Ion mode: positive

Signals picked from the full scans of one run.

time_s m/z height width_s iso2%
912 506.484 2.0e1 6 -
912 495.481 1.5e1 3 -
912 105.961 1.3e1 2 -
913 548.521 3.5e1 5 -
913 632.613 2.3e1 5 -
913 588.551 2.2e1 4 -
913 535.517 2.0e1 7 -
913 492.477 1.5e1 4 -
913 354.935 1.2e1 3 -
914 538.546 3.6e1 21 -
914 526.541 3.0e1 3 -
914 594.607 2.6e1 7 -
914 534.518 2.5e1 4 -
914 660.665 2.4e1 3 -
914 482.478 2.1e1 3 -
914 565.561 2.0e1 4 -
914 563.540 1.7e1 5 -
914 240.900 1.0e1 5 -
914 523.522 1.7e1 7 -
915 653.605 5.9e0 5 -
915 605.585 1.5e1 4 -
915 171.154 7.1e0 5 -
915 109.522 6.1e0 3 -
916 646.629 2.5e1 5 -
916 117.965 2.2e1 11 -
916 537.533 2.0e1 9 -
916 110.524 6.1e0 3 -
916 664.678 2.3e1 5 -
916 657.620 1.3e1 4 -
916 712.680 9.1e0 4 -
916 188.983 9.1e0 6 -
916 393.838 5.1e0 3 -
917 146.986 3.2e1 12 -
917 124.970 1.4e1 4 -
917 684.645 1.2e1 4 -
917 481.474 6.2e0 5 -
917 524.528 4.1e1 6 -
917 101.512 3.7e1 22 -
917 467.452 1.0e1 6 -
917 102.514 1.0e1 4 -
